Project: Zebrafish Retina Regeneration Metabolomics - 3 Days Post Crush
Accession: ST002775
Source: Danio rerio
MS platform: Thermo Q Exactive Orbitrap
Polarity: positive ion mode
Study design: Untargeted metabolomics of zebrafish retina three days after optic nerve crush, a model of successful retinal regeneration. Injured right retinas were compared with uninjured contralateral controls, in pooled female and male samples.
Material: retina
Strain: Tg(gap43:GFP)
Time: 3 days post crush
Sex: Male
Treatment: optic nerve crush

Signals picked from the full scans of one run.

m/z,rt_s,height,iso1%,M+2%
196.108,252,6.7e5,-,-
454.155,252,6.6e5,19,-
69.687,252,5.3e5,-,-
256.209,252,5.1e5,-,-
297.127,252,4.8e5,-,-
315.204,252,4.5e5,-,-
118.086,252,3.8e5,-,-
498.310,252,3.2e5,-,-
305.135,252,2.6e5,-,-
151.087,252,2.6e5,-,-
197.114,252,2.5e5,-,-
351.166,252,2.2e5,-,-
455.240,252,2.2e5,-,-
260.160,252,1.8e5,-,-
247.167,252,1.6e5,-,-
159.149,253,2.8e5,-,-
322.212,253,2.2e5,-,-
152.084,253,1.9e5,-,-
244.144,253,1.9e5,-,-
216.105,254,2.2e6,-,-
169.088,254,4.1e5,-,-
113.071,254,2.6e5,-,-
212.102,254,2.5e5,-,-
204.134,254,2.3e5,-,-
483.634,254,2.1e5,-,-
744.218,255,1.2e6,28,-
304.212,255,1.1e6,-,-
94.066,255,9.0e5,-,-
132.102,255,4.1e5,-,-
237.134,255,3.5e5,-,-
179.114,255,2.8e5,-,-
512.985,255,2.4e5,-,-
498.644,255,2.0e5,-,-
527.660,255,1.5e5,103,-
195.124,256,4.8e5,-,-
419.775,256,3.5e5,37,-
281.107,256,2.1e5,-,-
171.113,256,2.0e5,-,-
172.144,256,2.0e5,-,-
570.282,257,2.7e6,27,4
559.151,257,1.2e6,-,-
90.092,257,8.0e5,-,-
333.116,257,7.1e5,14,-
592.264,257,5.9e5,-,-
138.066,257,5.6e5,-,-
289.166,257,3.6e5,-,-
575.124,257,2.4e5,-,-
103.956,257,2.1e5,-,-
329.133,257,1.8e5,-,-
74.061,258,1.7e6,-,-
116.082,258,6.3e5,-,-
193.097,258,5.6e5,-,-
196.021,258,3.5e5,-,-
355.098,258,2.9e5,-,-
232.129,258,2.9e5,-,-
282.192,258,2.4e5,-,-
120.095,258,1.9e5,-,-
180.069,258,1.8e5,-,-
450.148,258,1.5e5,-,-
144.066,259,2.1e6,-,-
102.055,259,5.4e5,-,-
300.180,259,4.8e5,-,-
130.050,259,3.8e5,-,-
271.178,259,3.6e5,22,-
254.111,259,2.1e5,-,-
105.110,260,3.0e6,-,-
235.119,260,2.7e6,-,-
302.196,260,1.6e6,17,-
151.074,260,1.3e6,-,-
198.062,260,1.3e6,-,-
202.033,260,1.2e6,-,-
294.861,260,1.1e6,38,-
198.106,260,6.5e5,-,-
204.049,260,6.3e5,-,-
311.117,260,5.7e5,-,-
169.058,260,4.8e5,-,-
262.008,260,4.4e5,-,-
314.146,260,2.6e5,-,-
162.076,260,1.9e5,-,-
186.122,260,1.8e5,-,-
115.123,260,1.7e5,-,-
441.788,261,2.0e6,45,-
154.097,261,1.2e6,-,-
124.076,261,1.0e6,-,-
263.142,261,9.6e5,-,-
211.996,261,5.7e5,-,-
359.182,261,4.8e5,-,-
191.048,261,4.2e5,-,-
307.122,261,3.8e5,-,-
96.922,261,3.8e5,-,-
156.077,261,3.6e5,-,-
183.064,261,3.2e5,-,-
196.144,261,2.4e5,-,-
218.007,261,2.0e5,-,-
154.072,261,1.8e5,-,-
217.097,262,2.6e6,-,-
129.041,262,2.4e6,-,-
293.191,262,9.5e5,33,-
329.149,262,9.1e5,-,-
104.135,262,7.4e5,-,-
80.948,262,7.2e5,-,-
258.108,262,6.1e5,-,-
144.081,262,6.1e5,-,-
190.014,262,5.9e5,-,-
137.060,262,5.2e5,-,-
168.113,262,4.7e5,-,-
175.087,262,4.7e5,-,-
82.945,262,3.7e5,-,-
154.086,262,2.8e5,-,-
138.122,262,2.8e5,-,-
196.083,262,2.6e5,-,-
196.064,262,2.6e5,-,-
156.052,262,2.5e5,-,-
304.165,263,5.3e5,-,-
104.706,264,4.2e5,-,-
103.513,264,4.0e5,-,-
87.718,264,1.9e5,-,-
116.107,265,3.4e6,-,-
207.207,265,7.4e5,-,-
312.192,265,2.8e5,-,-
87.720,265,2.0e5,-,-
168.032,267,3.5e6,-,-
87.718,267,3.7e5,-,-
87.717,267,3.4e5,-,-
87.716,267,2.9e5,-,-
91.866,267,2.2e5,-,-
340.047,267,2.1e5,-,-
87.720,268,2.2e5,-,-
177.087,269,8.2e5,-,-
789.491,269,2.7e5,-,-
223.064,269,1.5e5,-,-
220.083,270,1.8e6,-,-
417.234,270,4.8e5,-,-
146.059,270,4.7e5,-,-
501.053,270,2.9e5,-,-
334.113,270,2.2e5,-,-
265.154,271,9.1e5,-,-
239.090,271,4.9e5,-,-
221.113,271,4.4e5,-,-
159.092,272,1.5e6,16,-
389.253,272,1.2e6,79,-
90.092,272,4.6e5,-,-
205.091,272,3.9e5,-,-
189.997,272,3.5e5,-,-
713.066,272,3.3e5,-,-
292.192,272,3.0e5,-,-
197.988,272,2.1e5,-,-
151.006,273,9.6e5,-,-
221.170,273,6.1e5,-,-
148.133,273,5.0e5,-,-
223.027,273,4.3e5,-,-
117.057,273,3.4e5,-,-
338.050,273,2.8e5,-,-
174.972,273,2.7e5,-,-
103.076,273,2.6e5,-,-
711.069,273,2.4e5,-,-
444.056,273,1.9e5,-,-
499.056,273,1.7e5,-,-
146.060,274,2.3e6,8,-
132.081,274,1.3e6,-,-
434.780,274,1.2e6,35,-
206.094,274,9.7e5,-,-
144.081,274,9.1e5,-,-
118.065,274,8.1e5,-,-
166.134,274,7.8e5,-,-
130.065,274,5.8e5,-,-
170.060,274,4.4e5,-,-
310.122,274,3.8e5,-,-
203.081,274,3.7e5,-,-
189.068,274,3.6e5,-,-
115.054,274,2.1e5,-,-
304.864,274,1.5e5,-,-
483.646,275,1.9e6,85,-
362.986,275,1.1e6,28,-
236.150,275,1.1e6,-,-
227.079,275,7.2e5,-,-
159.113,275,6.8e5,-,-
290.189,275,3.7e5,82,-
323.987,275,2.5e5,-,-
134.118,275,2.1e5,-,-
288.949,275,1.6e5,-,-
113.060,275,1.5e5,-,-
157.134,275,1.5e5,-,-
292.150,276,1.1e6,-,-
265.196,276,7.5e5,-,-
200.988,276,7.5e5,-,-
301.004,276,7.4e5,-,-
341.997,276,6.3e5,-,-
419.974,276,3.9e5,-,-
157.097,276,2.9e5,-,-
74.024,276,2.4e5,-,-
242.175,276,2.0e5,-,-
130.050,276,1.5e5,-,-
255.091,277,2.7e6,12,-
172.102,277,2.1e6,-,-
184.073,277,1.8e6,-,-
434.032,277,1.6e6,-,-
485.358,277,1.1e6,25,-
196.064,277,8.9e5,-,-
295.165,277,6.4e5,-,-
263.139,277,5.2e5,-,-
263.142,277,4.6e5,-,-
78.034,277,4.6e5,-,-
179.067,277,4.2e5,-,-
220.025,277,4.2e5,-,-
399.257,277,4.0e5,57,-
362.759,277,3.8e5,-,-
82.945,277,3.7e5,-,-
319.284,277,2.1e5,-,-
338.341,277,1.7e5,-,-
137.060,277,1.6e5,-,-
256.850,278,1.3e6,41,-
210.062,278,1.0e6,-,-
260.075,278,9.8e5,-,-
384.581,278,5.5e5,49,-
106.087,278,5.2e5,-,-
244.154,278,4.7e5,-,-
406.785,278,4.4e5,-,-
314.132,278,3.8e5,-,-
242.007,278,3.7e5,-,-
249.061,278,3.6e5,-,-
276.049,278,3.3e5,-,-
262.140,278,3.1e5,-,-
228.082,278,2.7e5,-,-
288.289,278,2.3e5,-,-
149.977,278,2.1e5,-,-
153.054,278,2.0e5,-,-
168.088,278,1.9e5,-,-
154.086,278,1.9e5,-,-
214.089,278,1.5e5,-,-
188.068,279,1.4e6,-,-
211.996,279,9.0e5,-,-
193.085,279,5.1e5,-,-
199.180,279,3.3e5,-,-
93.058,279,2.9e5,-,-
79.042,279,2.7e5,-,-
110.082,279,2.3e5,-,-
634.334,279,2.2e5,-,-
81.018,279,2.1e5,-,-
171.113,279,1.5e5,-,-
351.243,280,2.4e6,50,-
172.109,280,2.2e6,-,-
445.636,280,1.8e6,78,-
262.177,280,1.5e6,-,-
196.108,280,1.3e6,13,-
526.361,280,9.7e5,76,-
334.478,280,9.1e5,-,-
97.074,280,7.5e5,-,-
334.729,280,6.6e5,-,-
202.033,280,6.0e5,-,-
172.113,280,5.4e5,-,-
172.137,280,4.8e5,-,-
172.120,280,3.3e5,-,-
172.085,280,2.8e5,-,-
158.154,280,2.7e5,-,-
296.149,280,2.5e5,-,-
366.252,280,2.1e5,-,-
87.723,280,1.9e5,-,-
126.119,280,1.9e5,-,-
163.039,280,1.6e5,-,-
789.480,280,1.5e5,-,-
79.022,281,2.3e6,-,-
173.103,281,2.3e6,-,-
264.170,281,1.2e6,-,-
174.039,281,8.1e5,-,-
83.059,281,7.3e5,-,-
151.098,281,7.0e5,-,-
405.524,281,6.3e5,-,-
409.151,281,5.5e5,-,-
167.083,281,3.9e5,-,-
107.049,281,3.9e5,-,-
85.075,281,3.9e5,-,-
332.110,281,2.9e5,-,-
136.066,281,2.9e5,-,-
146.165,281,2.8e5,-,-
142.948,281,2.6e5,-,-
125.093,281,2.3e5,-,-
186.112,281,2.1e5,-,-
235.137,281,2.0e5,-,-
111.092,281,1.9e5,-,-
546.231,281,1.8e5,-,-
167.093,281,1.7e5,-,-
305.268,281,1.6e5,-,-
216.070,282,3.3e6,-,-
149.060,282,2.3e6,10,-
113.070,282,2.0e6,-,-
131.049,282,1.2e6,-,-
103.055,282,1.2e6,-,-
128.120,282,1.0e6,-,-
250.083,282,1.0e6,-,-
154.076,282,4.9e5,-,-
279.127,282,4.7e5,-,-
154.096,282,4.5e5,-,-
125.107,282,3.4e5,-,-
196.107,282,3.2e5,-,-
215.067,282,2.8e5,-,-
121.078,282,2.6e5,-,-
82.056,282,2.2e5,-,-
262.050,282,2.1e5,-,-
123.082,282,2.1e5,-,-
233.151,282,2.0e5,-,-
150.027,282,2.0e5,-,-
170.100,283,8.8e5,-,-
263.106,283,7.3e5,-,-
210.050,283,6.8e5,-,-
108.071,283,4.7e5,-,-
124.094,283,4.2e5,-,-
552.251,283,3.4e5,-,-
91.055,283,3.0e5,-,-
136.087,283,2.8e5,-,-
218.113,283,2.5e5,-,-
143.154,283,2.5e5,-,-
110.078,283,2.3e5,-,-
87.719,283,2.2e5,-,-
124.086,283,2.2e5,-,-
235.169,283,2.2e5,-,-
293.106,283,2.0e5,-,-
574.233,283,1.9e5,-,-
165.112,283,1.9e5,-,-
213.133,283,1.9e5,-,-
145.133,283,1.9e5,-,-
247.227,283,1.8e5,-,-
77.039,283,1.8e5,-,-
279.137,284,5.9e5,-,-
166.090,284,5.1e5,-,-
112.049,284,3.2e5,-,-
304.212,284,2.8e5,-,-
403.131,284,2.4e5,-,-
85.029,284,2.2e5,-,-
87.721,284,2.0e5,-,-
278.269,284,1.9e5,-,-
251.000,284,1.6e5,-,-
304.248,284,1.6e5,-,-
113.054,285,3.0e6,6,-
170.092,285,2.4e6,11,10
122.071,285,1.7e6,10,-
216.098,285,1.2e6,10,-
113.048,285,9.3e5,-,-
145.108,285,5.6e5,-,-
173.081,285,5.1e5,-,-
245.090,285,4.3e5,-,-
302.146,285,2.8e5,-,-
232.149,285,2.2e5,-,-
381.152,285,2.1e5,-,-
393.178,285,2.0e5,-,-
234.170,285,1.5e5,-,-
231.170,286,3.4e6,14,-
282.048,286,2.7e6,10,6
509.160,286,2.3e6,13,-
222.079,286,1.6e6,9,5
170.063,286,1.3e6,-,-
76.076,286,6.8e5,-,-
351.131,286,6.1e5,-,-
253.152,286,5.5e5,-,-
310.135,286,3.7e5,-,-
130.050,286,3.3e5,-,-
112.049,286,3.1e5,-,-
181.145,286,2.8e5,-,-
459.155,286,2.7e5,-,-
132.077,286,2.3e5,-,-
318.166,286,2.1e5,-,-
417.124,286,1.9e5,-,-
112.053,286,1.8e5,-,-
143.118,287,2.1e6,8,-
126.092,287,9.0e5,-,-
314.181,287,3.8e5,-,-
324.033,287,2.7e5,-,-
297.154,287,2.6e5,-,-
110.072,287,2.3e5,-,-
131.118,287,1.9e5,-,-
395.142,287,1.8e5,-,-
223.173,287,1.5e5,-,-
365.156,287,1.5e5,-,-
293.143,289,2.2e6,16,-
327.148,289,4.6e5,16,-
267.137,289,3.6e5,-,-
220.064,289,3.4e5,-,-
128.057,289,3.3e5,-,-
244.062,289,2.9e5,-,-
414.055,289,2.7e5,-,-
433.119,289,2.7e5,-,-
115.087,289,2.0e5,-,-
273.120,290,2.1e6,10,-
194.129,290,1.0e6,12,-
76.076,290,1.0e6,-,-
253.166,290,6.3e5,14,-
172.079,290,6.2e5,-,-
315.075,290,4.0e5,-,-
338.014,290,3.4e5,-,-
190.033,290,2.7e5,-,-
226.204,290,1.5e5,-,-
168.052,291,2.3e6,6,-
170.970,291,1.3e6,-,-
88.076,291,4.4e5,-,-
292.140,291,2.9e5,-,-
148.988,291,2.3e5,-,-
318.950,291,2.0e5,-,-
186.944,291,2.0e5,-,-
267.059,291,1.8e5,-,-
178.072,291,1.6e5,-,-
